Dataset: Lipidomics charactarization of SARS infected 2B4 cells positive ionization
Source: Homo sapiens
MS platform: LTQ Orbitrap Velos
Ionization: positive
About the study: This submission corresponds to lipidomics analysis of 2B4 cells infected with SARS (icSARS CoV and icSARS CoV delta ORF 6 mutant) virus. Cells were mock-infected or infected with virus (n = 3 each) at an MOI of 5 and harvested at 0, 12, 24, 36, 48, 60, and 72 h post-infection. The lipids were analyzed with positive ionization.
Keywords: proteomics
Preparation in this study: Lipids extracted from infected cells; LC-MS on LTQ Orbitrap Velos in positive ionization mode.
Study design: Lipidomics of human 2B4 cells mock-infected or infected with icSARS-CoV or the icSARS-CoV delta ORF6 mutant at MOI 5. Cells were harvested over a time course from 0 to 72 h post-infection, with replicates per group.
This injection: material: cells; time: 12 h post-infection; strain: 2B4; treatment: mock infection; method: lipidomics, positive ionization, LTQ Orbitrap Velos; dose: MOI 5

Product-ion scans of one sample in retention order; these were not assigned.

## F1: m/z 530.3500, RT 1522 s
```text
270.3246 : 3.8
389.2745 : 11.4
408.3302 : 3.6
409.2974 : 5.7
417.3055 : 5.6
418.2619 : 4.3
456.3289 : 3.0
473.2897 : 69.1
474.3015 : 98.4
475.2710 : 6.5
511.5089 : 9.4
512.4376 : 20.8
513.3528 : 100.0
```

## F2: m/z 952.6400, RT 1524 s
```text
710.4498 : 15.2
711.4136 : 32.4
748.4565 : 9.6
749.5045 : 16.4
766.5098 : 40.0
767.4716 : 75.4
804.4888 : 11.8
805.5306 : 45.6
822.3954 : 39.4
823.4985 : 100.0
861.5881 : 14.8
878.5452 : 6.1
879.5250 : 17.8
917.6308 : 18.0
```

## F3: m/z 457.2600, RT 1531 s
```text
101.0232 : 4.8
270.2786 : 10.6
273.1482 : 8.7
301.1795 : 20.3
327.1220 : 3.4
341.1749 : 4.3
345.1602 : 16.2
357.2419 : 37.4
383.1842 : 24.6
401.2240 : 100.0
439.2471 : 8.6
```

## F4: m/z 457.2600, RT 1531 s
```text
301.1684 : 7.8
345.1381 : 3.7
357.2340 : 29.8
383.1674 : 3.4
401.2047 : 100.0
401.9195 : 3.7
439.2790 : 27.3
```

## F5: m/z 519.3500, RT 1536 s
```text
406.3004 : 4.6
444.3527 : 13.1
445.3305 : 3.4
461.4618 : 17.2
462.3521 : 100.0
463.2758 : 23.4
500.3992 : 7.8
```

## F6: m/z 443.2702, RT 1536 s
```text
275.0826 : 10.4
298.3102 : 14.9
331.1455 : 57.4
386.1957 : 4.4
387.2077 : 100.0
443.2693 : 61.5
```

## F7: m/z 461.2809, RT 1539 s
```text
331.1359 : 3.1
387.2056 : 26.3
405.1924 : 100.0
405.8319 : 4.0
443.2732 : 21.1
```

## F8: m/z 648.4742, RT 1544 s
```text
184.0414 : 26.3
310.7341 : 8.8
339.3082 : 17.5
392.3875 : 8.9
550.5114 : 12.1
592.4696 : 30.0
602.8625 : 12.2
613.4086 : 25.3
629.7142 : 18.5
630.5739 : 100.0
631.5042 : 85.9
632.5640 : 11.0
636.8641 : 8.4
639.2491 : 9.0
```

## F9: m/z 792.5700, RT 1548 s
```text
95.0856 : 5.2
127.1361 : 4.0
130.1740 : 3.5
184.0730 : 100.0
248.9427 : 3.6
333.9528 : 3.8
391.1783 : 3.7
438.3718 : 3.8
455.2133 : 4.1
521.4529 : 7.4
607.5522 : 12.0
691.9117 : 4.0
726.7650 : 3.9
737.8548 : 4.0
```

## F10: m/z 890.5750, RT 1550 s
```text
282.9724 : 11.1
286.9040 : 14.8
505.2018 : 18.9
506.2878 : 22.2
609.6075 : 19.0
630.6635 : 13.3
631.6458 : 16.7
705.6216 : 14.8
834.5566 : 12.4
855.6112 : 17.2
861.5980 : 11.8
872.6387 : 100.0
873.6202 : 32.2
882.0635 : 19.0
```

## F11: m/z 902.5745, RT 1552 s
```text
483.3182 : 9.1
510.5092 : 8.1
595.0934 : 8.1
603.6753 : 28.5
642.6421 : 12.3
659.7466 : 10.8
815.4719 : 12.5
824.9415 : 18.5
858.6700 : 11.3
859.4434 : 11.4
866.7958 : 12.7
867.5424 : 12.2
884.5498 : 86.6
885.6522 : 100.0
```

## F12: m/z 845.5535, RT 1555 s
```text
120.9661 : 8.6
184.0732 : 100.0
185.0768 : 11.9
261.0373 : 7.8
269.2263 : 17.6
283.0183 : 30.7
287.2373 : 12.1
339.2903 : 9.1
385.2737 : 8.1
407.2580 : 6.7
461.2631 : 7.2
505.2309 : 12.7
507.2474 : 8.1
585.5209 : 8.6
```

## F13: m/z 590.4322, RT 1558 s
```text
251.2240 : 8.3
263.2313 : 12.3
265.3098 : 9.9
303.1642 : 21.2
314.2857 : 9.8
319.2580 : 15.4
333.3330 : 8.3
420.2627 : 9.0
475.3773 : 8.1
476.3274 : 33.4
530.4987 : 9.2
534.3591 : 13.4
572.5790 : 26.6
573.4175 : 100.0
```

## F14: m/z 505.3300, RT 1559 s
```text
270.2785 : 5.8
292.1199 : 6.1
293.1190 : 4.1
347.1784 : 6.5
348.1795 : 18.8
349.1835 : 22.5
392.2076 : 11.3
393.2093 : 25.9
399.1827 : 5.1
433.2836 : 10.1
443.2962 : 5.9
449.2739 : 13.0
469.2610 : 100.0
505.3298 : 10.9
```

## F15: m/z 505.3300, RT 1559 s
```text
392.2060 : 6.8
393.2045 : 6.5
447.2865 : 10.8
448.2824 : 80.2
449.2773 : 100.0
469.2553 : 22.8
487.3972 : 3.1
```

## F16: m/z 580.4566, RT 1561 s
```text
270.2166 : 100.0
270.8525 : 5.0
337.1632 : 7.2
562.4798 : 28.9
```

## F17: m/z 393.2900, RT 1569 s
```text
113.0891 : 28.9
114.1161 : 20.1
148.9634 : 53.4
149.9818 : 54.4
150.9766 : 35.4
167.9923 : 15.4
169.0755 : 13.6
263.1663 : 19.9
279.1354 : 15.8
280.1980 : 56.1
281.1260 : 100.0
337.1991 : 93.9
349.2774 : 17.1
375.2816 : 62.3
```

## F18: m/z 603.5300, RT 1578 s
```text
135.0621 : 6.1
149.0880 : 5.3
151.0595 : 4.0
163.1077 : 4.6
247.2255 : 18.9
265.2397 : 100.0
313.2879 : 7.7
314.2735 : 11.5
321.2549 : 30.8
341.2957 : 7.7
342.3252 : 8.1
529.5450 : 18.7
547.5200 : 4.4
585.4631 : 5.7
```

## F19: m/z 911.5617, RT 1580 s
```text
293.2425 : 4.5
311.2065 : 3.5
341.2975 : 10.1
367.2328 : 13.8
651.5514 : 100.0
669.5988 : 4.5
893.6702 : 3.1
```

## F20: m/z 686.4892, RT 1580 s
```text
175.0779 : 8.3
193.0962 : 6.2
211.1158 : 3.8
228.1531 : 100.0
347.1620 : 6.0
403.2145 : 16.8
459.3002 : 27.2
613.4150 : 6.2
669.4946 : 53.2
```

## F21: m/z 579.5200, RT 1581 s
```text
239.1795 : 14.1
240.1604 : 21.9
241.1607 : 7.4
248.2874 : 10.2
265.2111 : 23.4
266.2197 : 38.8
267.1802 : 19.2
270.2414 : 100.0
322.3293 : 7.5
337.2218 : 5.8
505.5008 : 10.6
523.3860 : 9.6
561.4073 : 9.4
562.4453 : 37.6
```

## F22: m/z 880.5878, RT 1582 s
```text
184.0558 : 22.6
227.1273 : 9.5
283.0444 : 10.8
286.9664 : 99.7
570.3847 : 61.5
579.5408 : 15.5
607.6928 : 11.1
621.6761 : 18.9
625.4286 : 13.1
834.4577 : 9.1
844.7927 : 9.5
845.6650 : 8.2
862.6066 : 100.0
863.5778 : 18.2
```

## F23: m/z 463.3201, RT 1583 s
```text
197.0415 : 7.0
225.1259 : 6.3
289.1779 : 6.2
290.2489 : 13.1
337.1623 : 10.6
389.2458 : 6.3
390.1817 : 8.1
407.2189 : 66.0
425.2598 : 10.0
427.3150 : 9.2
435.3138 : 9.9
445.3068 : 100.0
446.3077 : 36.5
448.2880 : 26.9
```

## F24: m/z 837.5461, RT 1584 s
```text
184.0475 : 4.3
227.2099 : 3.2
445.5089 : 5.3
499.3293 : 3.5
564.6428 : 3.1
566.6242 : 5.0
577.5459 : 57.7
626.6962 : 3.4
651.5339 : 10.1
652.5928 : 100.0
802.9346 : 3.9
819.6750 : 12.8
820.6659 : 9.7
```

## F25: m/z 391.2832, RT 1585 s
```text
71.0880 : 13.4
113.0510 : 41.5
148.9584 : 92.6
166.9989 : 22.0
261.0294 : 43.4
279.1045 : 100.0
335.1891 : 4.6
347.1489 : 5.9
373.2987 : 8.9
```

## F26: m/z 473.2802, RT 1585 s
```text
211.0516 : 15.5
305.0930 : 44.1
327.2286 : 15.5
361.1556 : 100.0
373.2696 : 12.5
417.2179 : 76.1
427.3175 : 23.9
```

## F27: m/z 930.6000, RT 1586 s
```text
421.2107 : 12.0
477.2447 : 11.0
553.1300 : 9.4
652.8693 : 11.8
665.4356 : 9.4
670.8939 : 8.5
792.6412 : 8.7
857.6710 : 27.1
874.5994 : 14.4
894.6077 : 12.3
895.7130 : 9.8
898.7105 : 9.1
912.6498 : 100.0
913.6451 : 28.3
```

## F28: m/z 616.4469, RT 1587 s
```text
253.2924 : 23.4
289.2386 : 29.0
327.2726 : 45.8
328.2973 : 22.0
339.2367 : 21.3
345.2550 : 100.0
346.2899 : 20.7
359.3149 : 21.6
453.3534 : 25.2
581.4422 : 53.7
597.6613 : 21.4
598.4304 : 75.5
599.4227 : 43.9
607.8144 : 26.1
```

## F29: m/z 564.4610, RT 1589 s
```text
270.2541 : 100.0
321.1777 : 20.0
546.4779 : 47.6
```

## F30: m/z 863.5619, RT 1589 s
```text
510.4054 : 18.9
511.4496 : 20.2
539.3287 : 8.9
578.5639 : 8.3
581.2618 : 13.1
599.4373 : 8.1
603.6422 : 50.4
651.6600 : 15.0
652.6503 : 100.0
678.4841 : 14.8
827.6812 : 10.6
834.7238 : 9.1
845.5738 : 81.7
846.6270 : 15.7
```
